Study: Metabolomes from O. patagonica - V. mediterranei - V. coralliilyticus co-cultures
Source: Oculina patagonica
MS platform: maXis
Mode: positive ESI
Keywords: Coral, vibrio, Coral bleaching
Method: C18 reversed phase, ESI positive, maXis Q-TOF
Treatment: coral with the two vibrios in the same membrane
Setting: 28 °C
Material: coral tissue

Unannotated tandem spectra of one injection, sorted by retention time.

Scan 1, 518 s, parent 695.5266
m/z	relative abundance
126.025	11
137.097	13
137.131	16
143.082	11
144.098	11
145.058	11
145.101	14
148.002	11
161.095	15
176.148	11
184.072	13
199.142	15
223.167	11
293.216	16
321.216	11
347.257	28
349.271	100
350.272	12
359.196	13
433.328	12
465.368	14
691.495	18
692.462	19
692.514	11
693.112	38
693.373	15
693.454	17
693.515	15

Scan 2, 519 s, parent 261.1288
m/z	relative abundance
101.018	10
109.062	16
133.074	14
148.086	14
151.072	10
167.860	11
169.086	10
199.106	9
219.126	10
224.875	5
243.113	13
261.130	100

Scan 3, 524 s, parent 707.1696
m/z	relative abundance
168.054	3
188.046	5
207.034	4
223.064	8
225.064	7
227.040	3
268.986	3
281.052	3
282.053	4
285.007	5
286.009	3
287.014	4
287.997	3
299.065	8
300.058	3
301.060	5
303.170	3
341.009	3
342.015	3
343.018	4
355.068	5
356.070	8
357.068	13
359.025	6
361.025	4
431.101	3
703.488	4
707.172	100

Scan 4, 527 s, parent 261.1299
m/z	relative abundance
173.101	5
184.098	13
201.047	13
218.118	11
228.177	18
261.129	100

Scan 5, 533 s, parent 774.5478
m/z	relative abundance
126.029	1
149.129	2
173.073	1
180.075	1
181.130	1
184.075	5
185.074	1
196.068	2
220.221	1
255.173	1
269.038	1
269.122	1
285.219	1
322.080	2
327.227	1
340.160	2
346.266	2
482.164	1
494.312	5
495.204	1
522.296	2
612.490	4
613.514	2
753.592	1
761.925	1
772.513	2
772.559	2
774.551	100

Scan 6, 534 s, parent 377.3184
m/z	relative abundance
95.083	73
98.984	56
107.084	18
111.077	25
121.103	25
137.096	15
143.085	28
145.098	20
149.125	19
157.098	100
159.116	70
160.120	16
183.116	18
184.119	16
194.107	19
209.137	16
210.135	16
211.141	15
223.150	38
235.151	25
237.159	25
251.173	34
252.185	46
253.150	17
279.207	22
295.230	16
348.286	18
377.315	61

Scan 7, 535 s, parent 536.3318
m/z	relative abundance
112.999	8
121.101	12
147.116	13
173.097	13
174.975	8
222.112	9
233.073	10
253.045	90
254.046	14
256.140	9
281.285	10
283.280	9
289.180	10
291.811	14
297.241	8
304.125	10
309.102	96
310.106	23
327.117	9
363.797	10
365.168	100
366.173	12
383.340	12
421.220	8
451.293	14
453.778	10
475.303	11
519.414	9

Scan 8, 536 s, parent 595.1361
m/z	relative abundance
119.084	6
157.067	5
173.132	8
203.176	6
207.025	13
222.084	10
223.061	20
225.040	31
227.027	8
256.268	6
262.266	6
267.001	15
267.995	6
268.985	12
281.050	47
282.052	24
285.009	11
297.082	6
299.059	100
300.057	18
301.062	12
310.350	6
355.069	57
356.069	21
357.070	7
385.241	6
400.983	8
592.408	5

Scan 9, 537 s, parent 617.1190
m/z	relative abundance
107.086	5
131.089	5
137.059	5
143.086	6
163.018	5
177.122	4
207.038	7
209.137	6
223.053	6
224.075	5
225.055	5
226.058	4
227.019	5
227.038	4
249.182	5
299.064	4
300.063	10
300.208	5
301.060	6
311.258	5
355.073	4
356.070	8
357.080	7
394.320	5
416.002	5
540.016	6
615.510	6
617.122	100

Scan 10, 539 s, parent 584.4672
m/z	relative abundance
121.088	13
123.079	17
147.078	14
175.130	15
179.085	14
200.152	11
211.146	11
224.229	9
225.156	10
234.137	10
236.238	11
237.247	19
248.150	11
268.278	9
280.251	9
281.249	11
282.272	22
287.162	14
293.179	15
324.226	14
324.314	12
329.348	11
363.163	12
456.005	9
511.225	11
558.014	55
566.999	11
584.461	100

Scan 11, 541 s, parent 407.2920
m/z	relative abundance
95.072	14
97.103	23
98.983	36
137.098	12
155.008	100
171.114	14
195.117	13
197.122	13
209.127	15
213.125	8
224.151	14
231.230	19
238.162	11
268.183	16
357.277	9
357.356	4
365.275	9
375.376	6
405.236	9

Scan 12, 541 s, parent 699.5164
m/z	relative abundance
147.993	24
161.099	20
215.136	18
225.114	24
243.053	18
280.133	21
281.260	23
320.057	18
335.248	18
355.064	19
381.214	23
384.208	30
402.182	18
402.218	20
411.212	22
417.293	18
435.235	19
442.215	19
477.333	19
518.392	19
532.458	19
533.461	22
584.458	20
611.431	37
683.509	32
683.543	20
696.571	21
697.494	100

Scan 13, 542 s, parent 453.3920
m/z	relative abundance
125.102	26
133.098	91
166.967	26
179.059	66
267.073	72
279.220	51
378.338	58
406.128	72
439.306	33
451.244	100
451.291	71
451.333	74

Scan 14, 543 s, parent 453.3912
m/z	relative abundance
155.006	15
172.120	12
183.119	17
190.896	14
205.157	20
215.212	12
301.264	11
395.321	5
413.287	12
440.363	7
451.262	29
453.387	100

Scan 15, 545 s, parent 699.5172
m/z	relative abundance
109.098	11
121.094	16
126.021	13
148.004	36
167.161	15
173.148	14
175.068	11
177.105	12
185.130	11
205.043	14
205.091	11
249.188	12
313.100	21
355.074	19
356.062	16
367.225	13
367.303	13
384.226	12
391.358	12
399.199	11
403.242	12
422.264	12
458.363	12
531.379	14
613.465	20
696.585	13
697.491	54
699.513	100

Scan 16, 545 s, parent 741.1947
m/z	relative abundance
147.065	16
149.044	25
167.054	37
168.056	6
207.031	10
221.084	21
225.042	38
239.094	35
266.999	12
281.052	70
282.051	21
283.044	6
285.011	12
299.061	100
300.062	30
301.061	13
326.966	14
341.017	39
342.020	10
344.977	24
355.072	24
356.066	8
359.027	56
360.031	16
361.027	8
415.038	27
416.034	13
429.085	8

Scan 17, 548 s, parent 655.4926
m/z	relative abundance
109.104	8
117.068	12
121.123	7
139.111	7
155.093	7
171.137	8
174.080	7
174.113	7
179.078	11
187.154	8
195.106	9
197.135	8
217.078	8
229.190	7
237.225	10
251.226	6
272.231	6
279.225	7
280.266	15
292.256	6
294.235	6
303.239	8
395.292	10
413.302	7
652.487	7
653.481	8
653.537	9
655.492	100

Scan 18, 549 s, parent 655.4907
m/z	relative abundance
106.060	8
109.111	10
126.022	17
129.056	8
137.058	11
138.094	9
145.056	8
149.132	12
151.155	11
158.935	15
161.136	10
165.170	9
168.078	9
193.183	9
251.229	18
252.135	9
279.238	8
309.257	12
326.261	10
334.222	9
351.214	8
357.210	8
371.278	9
395.285	21
413.294	9
652.541	20
653.502	17
655.488	100

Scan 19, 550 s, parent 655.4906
m/z	relative abundance
126.009	16
145.067	11
159.083	13
161.138	23
192.182	15
201.161	11
218.114	10
239.180	10
257.197	11
276.222	11
278.289	14
280.261	18
283.187	25
292.260	12
307.221	12
311.224	16
326.276	13
329.331	13
332.296	11
339.196	11
363.283	11
477.321	10
555.414	18
567.396	12
652.518	16
653.488	24
653.550	13
655.492	100

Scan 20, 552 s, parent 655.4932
m/z	relative abundance
107.082	14
135.106	14
141.068	11
149.110	11
150.130	17
151.108	15
168.139	10
205.193	11
224.206	10
266.998	22
268.126	10
282.047	11
285.016	11
285.056	10
294.243	11
311.248	14
371.296	14
398.182	10
452.361	10
477.363	17
487.393	14
507.376	14
621.415	10
635.479	12
652.561	31
653.488	24
653.556	12
655.498	100

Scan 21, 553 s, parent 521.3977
m/z	relative abundance
140.953	63
149.057	54
149.133	54
180.982	38
188.115	32
192.041	100
193.154	66
204.080	49
206.148	49
223.073	47
251.249	37
252.964	54
259.202	37
265.252	66
284.202	48
293.195	65
311.090	51
346.975	49
352.997	37
453.124	60
465.342	30
489.341	24
502.260	27
505.484	42
514.579	23
515.510	24
519.258	35
519.340	57

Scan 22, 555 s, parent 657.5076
m/z	relative abundance
117.073	17
119.082	21
137.068	22
147.996	24
167.109	18
169.096	26
171.110	26
175.072	31
193.084	18
216.176	21
222.074	22
223.148	21
239.143	20
266.177	24
279.225	28
292.202	24
299.063	24
342.205	19
362.231	24
375.256	20
488.286	17
523.387	21
538.438	17
544.330	18
569.423	18
654.454	34
654.524	41
655.485	100

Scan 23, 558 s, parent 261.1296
m/z	relative abundance
115.961	5
154.067	10
175.043	9
185.131	9
203.881	7
220.113	6
259.145	12
261.128	100

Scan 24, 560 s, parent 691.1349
m/z	relative abundance
99.069	5
158.150	4
175.110	3
181.151	5
192.096	4
223.064	7
225.057	5
225.171	3
268.990	4
274.322	4
275.221	5
283.050	6
299.060	10
300.072	4
326.270	4
348.259	5
355.050	3
355.071	5
355.106	4
356.075	5
357.033	4
357.069	12
387.278	4
429.087	3
489.315	5
689.490	4
689.523	5
691.144	100

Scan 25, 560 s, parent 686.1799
m/z	relative abundance
126.025	23
131.104	13
184.076	13
207.033	23
223.062	65
225.040	42
227.031	13
269.011	15
281.053	40
282.051	23
282.273	16
283.054	15
285.007	33
288.006	14
297.084	16
299.059	44
300.054	31
301.058	17
341.009	23
355.078	100
356.069	37
357.069	28
359.024	17
360.029	27
429.091	20
431.077	17
683.526	73
684.522	32

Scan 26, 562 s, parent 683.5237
m/z	relative abundance
110.101	5
137.121	4
185.127	5
189.126	5
207.021	4
219.201	4
223.059	8
238.139	4
239.086	4
266.997	5
299.056	16
303.231	4
304.180	5
319.214	6
343.014	5
355.068	23
356.076	4
373.233	5
384.221	6
401.269	5
465.399	5
515.394	5
531.418	6
623.481	4
624.580	4
680.485	5
681.475	7
683.514	100

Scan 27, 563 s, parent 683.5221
m/z	relative abundance
121.102	4
147.045	4
149.102	4
155.084	4
161.132	4
165.116	5
190.997	5
205.197	4
237.082	4
239.085	4
239.183	4
279.213	4
281.064	5
284.995	6
291.159	4
297.088	4
324.134	5
338.078	3
355.026	4
355.083	5
356.055	5
404.185	4
427.231	4
513.382	5
681.281	4
681.495	11
681.554	5
683.526	100

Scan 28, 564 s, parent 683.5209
m/z	relative abundance
95.085	4
103.054	5
109.059	5
121.075	6
121.098	5
126.017	5
139.150	4
172.085	5
184.077	4
185.079	4
203.108	5
223.062	5
249.187	6
281.039	4
285.229	6
292.264	5
297.085	7
299.056	5
352.214	5
365.302	6
371.026	4
388.250	6
426.176	6
505.391	4
519.402	5
680.509	6
681.504	11
683.518	100

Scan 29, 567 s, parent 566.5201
m/z	relative abundance
109.100	11
119.082	10
137.134	11
147.126	13
168.092	13
169.107	9
192.781	8
203.187	10
204.151	10
237.230	9
247.234	17
259.256	11
264.275	17
272.270	17
276.267	100
277.275	42
282.280	17
293.269	8
294.291	10
310.314	14
350.295	10
400.986	9
530.498	9
538.239	9
551.499	9
564.339	11
564.399	9
564.549	9

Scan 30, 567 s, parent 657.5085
m/z	relative abundance
98.056	10
111.118	9
137.127	9
138.140	9
141.133	10
144.091	13
145.053	19
146.068	11
150.072	12
163.149	10
169.106	9
173.136	9
173.156	13
193.089	10
210.183	11
223.133	11
251.242	18
280.266	12
308.268	14
326.270	14
327.336	10
371.210	9
540.447	12
580.391	10
592.973	9
654.554	9
655.515	23
657.511	100

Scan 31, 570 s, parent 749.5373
m/z	relative abundance
112.046	16
126.027	26
150.095	17
181.070	21
184.075	20
205.113	17
209.154	15
217.128	34
233.109	34
249.140	20
328.835	19
331.135	26
331.188	61
355.226	55
383.254	30
385.277	60
387.254	63
401.264	100
406.174	17
428.096	19
428.233	20
555.395	16
568.266	22
575.462	16
581.201	17
583.265	34
627.207	16
681.515	16

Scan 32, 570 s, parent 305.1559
m/z	relative abundance
107.098	16
166.102	15
177.128	9
248.101	6
262.157	6
272.915	7
303.134	6
305.153	100

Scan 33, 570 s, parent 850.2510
m/z	relative abundance
223.059	21
224.067	8
225.044	11
267.000	15
281.051	14
282.046	8
285.006	12
286.019	5
297.084	11
299.063	20
300.064	9
341.015	18
343.010	9
355.068	100
356.068	25
357.064	9
358.069	6
359.030	15
360.021	8
361.036	7
371.100	27
372.098	10
373.089	8
415.030	7
429.085	17
430.085	18
431.084	6
446.120	5

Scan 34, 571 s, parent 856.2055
m/z	relative abundance
169.051	8
170.985	8
223.060	7
224.073	7
233.152	7
235.130	8
268.006	10
269.003	7
285.004	7
298.979	7
299.071	8
301.064	9
306.260	10
342.014	8
343.015	9
355.073	17
356.069	15
357.065	31
358.075	16
358.912	8
359.021	7
360.023	13
361.027	10
362.019	7
373.154	8
509.260	7
854.574	7
856.207	100

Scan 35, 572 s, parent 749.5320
m/z	relative abundance
136.065	8
163.114	8
217.122	18
219.073	12
233.119	10
313.275	9
316.195	11
317.169	14
319.176	15
321.227	9
331.185	100
331.254	12
332.197	25
345.203	20
349.271	17
369.233	11
383.249	11
385.275	21
387.250	24
401.263	43
452.102	9
489.252	10
575.482	8
580.461	8
591.394	11
659.575	10
711.547	9
749.527	24

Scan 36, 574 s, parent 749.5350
m/z	relative abundance
111.046	15
143.075	14
148.001	14
184.064	9
203.100	12
217.116	36
295.083	9
298.282	10
315.187	31
316.190	11
317.158	15
331.184	100
332.187	14
333.186	9
345.195	12
346.201	11
363.286	9
371.253	20
377.309	9
385.269	47
387.251	53
388.256	22
401.265	33
402.263	17
466.245	9
590.524	10
626.313	9
685.511	12

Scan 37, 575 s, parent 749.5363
m/z	relative abundance
125.058	21
148.041	15
151.104	15
177.169	18
186.913	21
203.097	22
217.120	23
262.245	21
316.292	19
317.072	17
317.176	24
328.199	15
331.184	100
331.873	19
332.193	48
341.216	16
349.293	16
350.146	15
372.260	28
379.909	15
385.271	42
386.285	29
387.243	58
401.263	40
402.268	21
429.949	17
467.344	17
558.490	16

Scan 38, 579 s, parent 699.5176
m/z	relative abundance
151.056	8
163.115	10
175.108	9
179.146	9
217.119	19
249.146	11
265.988	10
285.008	9
317.172	26
331.185	100
332.193	21
335.244	9
349.226	8
363.295	9
372.951	10
373.235	9
387.246	48
414.235	9
416.207	10
417.193	8
466.394	12
612.356	8
681.485	10
682.511	8
684.560	9
697.524	12
697.615	8
699.511	28

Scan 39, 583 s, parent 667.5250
m/z	relative abundance
105.071	11
149.104	9
159.113	8
161.129	8
181.110	8
193.152	9
200.154	10
235.089	8
251.236	8
261.247	10
265.252	8
291.258	9
313.142	8
315.189	12
321.235	12
370.248	12
371.251	8
399.241	8
416.295	10
551.189	8
558.483	13
561.457	8
583.267	8
610.464	8
617.429	8
664.559	12
665.506	23
667.533	100

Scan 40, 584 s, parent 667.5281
m/z	relative abundance
129.998	11
131.086	10
148.010	6
159.119	8
191.091	9
205.199	8
215.145	8
217.997	9
221.074	9
284.072	7
291.241	8
299.052	6
309.263	8
322.241	7
341.210	7
346.267	6
355.097	7
365.205	10
496.115	7
622.008	7
622.044	6
623.042	10
623.405	8
664.487	14
664.555	11
665.408	7
665.522	17
667.523	100

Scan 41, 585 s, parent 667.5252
m/z	relative abundance
97.104	28
121.100	18
145.103	27
146.053	20
148.010	49
159.114	35
176.099	18
215.132	20
221.066	32
233.068	18
262.259	19
274.265	29
293.228	19
308.271	24
321.189	21
350.226	20
356.277	21
507.404	21
511.283	23
516.379	22
558.495	35
579.974	21
585.062	23
585.977	18
611.457	20
622.052	46
664.531	19
665.523	100

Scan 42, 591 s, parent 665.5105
m/z	relative abundance
145.104	8
161.096	6
179.108	6
183.060	5
185.124	5
204.175	6
245.110	6
265.241	5
277.224	5
280.976	5
285.008	10
290.249	5
293.282	5
321.272	5
339.179	5
341.124	7
343.015	8
367.202	6
385.271	5
462.323	5
516.375	7
517.292	5
540.474	10
551.322	5
556.967	7
618.182	5
663.394	6
665.514	100

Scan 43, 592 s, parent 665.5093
m/z	relative abundance
95.052	10
126.021	6
135.059	5
144.089	8
151.145	5
171.117	8
185.119	7
250.255	6
281.180	5
308.104	7
308.268	8
321.250	8
326.190	6
348.317	5
373.052	7
398.279	5
407.026	6
499.279	6
503.396	9
527.378	8
541.482	7
558.496	5
560.442	5
589.474	6
622.010	5
663.088	6
663.479	6
665.513	100

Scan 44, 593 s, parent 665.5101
m/z	relative abundance
125.060	19
131.088	23
135.134	15
148.108	19
149.131	14
151.146	13
177.160	13
190.122	15
202.151	15
203.012	17
223.147	15
243.057	15
295.185	17
340.355	13
347.262	21
363.123	14
371.225	14
394.262	16
412.899	13
434.391	16
539.995	15
560.517	13
563.330	14
622.033	14
622.432	19
663.424	30
663.471	22
665.505	100

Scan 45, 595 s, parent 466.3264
m/z	relative abundance
98.986	23
112.992	10
132.961	15
155.008	100
193.008	12
206.055	10
214.044	15
225.036	13
254.200	11
265.152	10
299.060	13
317.063	13
323.007	6
325.161	11
373.832	15
423.040	11
425.284	12
463.276	10

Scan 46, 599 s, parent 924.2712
m/z	relative abundance
223.060	19
225.044	8
266.996	18
281.049	18
282.052	12
283.046	6
285.005	21
297.083	7
298.080	6
299.063	36
300.064	16
303.016	5
341.019	18
342.019	6
343.015	6
344.995	6
355.070	100
356.066	25
357.067	21
359.028	20
361.031	7
371.099	42
372.105	10
373.095	10
374.093	5
415.049	5
429.085	30
430.090	9

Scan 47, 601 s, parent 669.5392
m/z	relative abundance
124.074	11
157.972	9
163.146	11
174.994	9
191.017	10
201.119	9
205.121	13
217.114	10
233.115	12
274.239	14
278.982	10
295.260	14
296.091	9
319.034	12
321.229	13
355.231	30
360.024	11
371.026	11
373.144	10
387.270	11
415.231	9
491.441	9
509.967	11
535.404	9
625.509	14
667.490	13
667.532	23
669.534	100

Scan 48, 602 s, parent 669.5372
m/z	relative abundance
119.953	15
157.029	18
217.201	15
226.158	19
233.114	42
234.101	18
313.179	22
321.241	44
334.026	15
335.275	15
341.319	21
355.223	29
377.295	19
384.161	18
384.318	16
385.268	15
393.245	16
401.273	30
438.281	16
452.256	17
457.756	18
483.018	17
612.523	15
631.091	17
631.512	19
666.565	16
666.622	15
667.529	100

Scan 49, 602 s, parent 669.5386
m/z	relative abundance
95.012	36
96.088	30
122.071	27
135.112	53
148.008	27
169.117	38
187.010	29
193.078	33
226.075	42
233.110	53
245.228	38
287.214	27
287.880	27
329.819	36
349.243	32
379.309	28
387.272	28
471.544	41
482.390	55
500.920	41
501.061	26
519.011	27
530.327	27
585.877	27
611.505	29
625.507	37
667.502	85
667.535	100

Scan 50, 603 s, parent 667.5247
m/z	relative abundance
110.065	10
123.076	8
145.089	11
148.112	12
149.083	10
151.111	12
173.082	9
213.123	11
213.949	8
223.109	9
224.079	8
229.207	9
233.116	15
251.127	11
265.203	14
274.931	12
285.189	8
337.117	9
340.363	10
378.263	8
411.187	8
558.487	14
622.033	12
646.414	9
649.653	10
665.511	11
665.601	9
667.524	100

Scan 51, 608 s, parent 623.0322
m/z	relative abundance
184.959	5
186.960	9
246.920	8
248.913	8
249.149	5
269.932	11
291.938	9
309.954	7
331.950	22
333.941	5
351.951	8
353.941	5
373.956	6
393.965	23
395.969	5
413.975	22
415.966	14
416.947	12
455.980	30
457.975	9
458.010	5
475.991	24
477.985	39
539.998	85
541.009	13
558.015	51
621.412	5
623.028	100
